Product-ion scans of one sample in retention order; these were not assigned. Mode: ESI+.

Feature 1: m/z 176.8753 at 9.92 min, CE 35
  59.0728,7
  64.9433,8
  68.9313,7
  68.9400,7
  81.0137,8
  99.1379,8
  118.0860,29
  176.8750,100

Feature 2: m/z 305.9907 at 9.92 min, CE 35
  67.0767,5
  103.0195,4
  124.8613,5
  208.0135,100
  231.1540,5
  256.8363,5
  258.1864,6
  272.2097,5
  301.2345,5

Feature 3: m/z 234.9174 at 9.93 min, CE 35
  136.9399,100

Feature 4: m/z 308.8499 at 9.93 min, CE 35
  112.8954,100
  136.9399,6

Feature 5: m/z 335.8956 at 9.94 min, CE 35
  85.8955,8
  136.9399,37
  138.9381,100
  140.9361,35
  260.0572,7

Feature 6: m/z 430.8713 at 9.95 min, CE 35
  136.9399,100
  234.9172,44

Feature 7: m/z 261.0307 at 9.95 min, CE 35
  45.0470,11
  95.9988,14
  100.8965,12
  163.0524,13
  174.9299,12
  223.7401,12
  261.0301,100

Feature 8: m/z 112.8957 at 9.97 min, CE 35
  42.0337,21
  44.0493,29
  70.0650,13
  108.1357,12
  112.8954,100

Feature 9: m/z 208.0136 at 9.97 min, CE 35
  55.9152,9
  80.9009,9
  95.0600,9
  104.0574,17
  116.8681,8
  121.0162,12
  121.0838,100
  133.0431,9
  144.0321,11
  148.9570,8

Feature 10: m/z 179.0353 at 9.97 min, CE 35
  40.9612,18
  42.0338,4
  45.0334,3
  62.9289,56
  67.9759,2
  73.0282,8
  79.9554,47
  97.9659,4
  103.9554,14
  120.0807,3
  120.9819,12
  121.9659,22
  135.9422,2
  138.9925,100
  148.9880,9
  162.0084,9
  177.0385,3
  179.0351,21

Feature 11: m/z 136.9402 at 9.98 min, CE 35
  50.7251,100
  53.1823,51
  53.9142,46
  62.3047,51
  63.6892,50
  68.6649,43
  73.2899,46
  88.4321,46
  92.6631,42
  93.6846,50

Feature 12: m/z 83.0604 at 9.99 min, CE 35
  42.0337,100

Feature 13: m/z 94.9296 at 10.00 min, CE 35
  54.0336,100
  55.0541,10
  67.0542,19
  94.9294,45

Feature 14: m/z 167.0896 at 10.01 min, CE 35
  79.0540,4
  92.0576,4
  94.0730,7
  104.0573,28
  108.0523,4
  121.0839,100

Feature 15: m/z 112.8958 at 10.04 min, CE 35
  43.0177,21
  44.0493,12
  112.8954,100

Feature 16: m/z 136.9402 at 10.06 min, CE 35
  43.0177,28
  81.0696,34
  88.9892,29
  92.0262,35
  92.0574,45
  94.0650,100
  119.0688,28
  135.1779,26

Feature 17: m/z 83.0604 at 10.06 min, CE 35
  42.0337,100

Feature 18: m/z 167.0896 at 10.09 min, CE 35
  79.0540,4
  94.0730,4
  104.0574,28
  107.1040,2
  108.0522,2
  121.0839,100

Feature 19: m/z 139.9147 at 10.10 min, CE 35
  40.9612,37
  43.0177,34
  57.9346,100
  80.8838,43
  81.0445,40
  83.0601,97
  86.1024,31
  97.0759,39
  98.0102,31
  98.9838,100
  106.0568,31
  123.0914,84
  124.0990,52

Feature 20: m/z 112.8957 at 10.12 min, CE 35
  43.0290,41
  44.0493,49
  56.9310,27
  62.0787,26
  70.0396,30
  74.9892,27
  102.9951,33
  112.8956,100

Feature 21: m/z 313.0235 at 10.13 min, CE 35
  52.9580,41
  59.0602,52
  103.1186,39
  112.8958,53
  313.0232,100

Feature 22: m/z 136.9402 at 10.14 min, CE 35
  89.8628,36
  91.0541,41
  92.0574,100
  94.0648,95
  109.1269,36
  119.0682,52

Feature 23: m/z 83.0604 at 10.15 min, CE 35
  42.0337,100

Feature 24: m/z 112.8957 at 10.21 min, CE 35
  43.0178,81
  43.0290,85
  44.0494,100
  56.0492,58
  69.0446,70
  70.0649,77
  108.9353,54
  112.8955,91

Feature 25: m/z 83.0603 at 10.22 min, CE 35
  42.0337,100

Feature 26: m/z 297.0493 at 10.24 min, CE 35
  62.9049,45
  100.9634,37
  126.0784,100
  128.1617,39
  131.9479,43
  142.8510,36
  222.8331,45
  257.0569,62
  297.0498,53

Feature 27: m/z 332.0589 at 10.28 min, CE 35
  60.0279,47
  67.9088,49
  77.9565,43
  79.0474,47
  91.0541,100
  98.9837,54
  101.9132,46
  119.0851,61
  138.9207,54
  279.0322,49

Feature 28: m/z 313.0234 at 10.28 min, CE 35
  58.8960,28
  59.0602,50
  65.9918,27
  77.8912,29
  143.0720,27
  254.9808,91
  283.0124,100
  295.0122,52
  313.0225,89

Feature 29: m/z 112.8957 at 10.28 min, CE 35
  43.0178,59
  43.0290,76
  44.0494,67
  56.0494,49
  68.0491,34
  69.0444,100
  93.9099,37
  95.0602,33

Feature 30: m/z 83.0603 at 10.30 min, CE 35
  42.0337,100

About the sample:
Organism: Homo sapiens
Acquired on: Thermo Orbitrap Fusion Lumos Tribrid
Method: HILIC positive mode
Health: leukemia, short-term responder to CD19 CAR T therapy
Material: CAR-T cells
Treatment: untreated control
This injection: outcome: Short term responders
Dataset: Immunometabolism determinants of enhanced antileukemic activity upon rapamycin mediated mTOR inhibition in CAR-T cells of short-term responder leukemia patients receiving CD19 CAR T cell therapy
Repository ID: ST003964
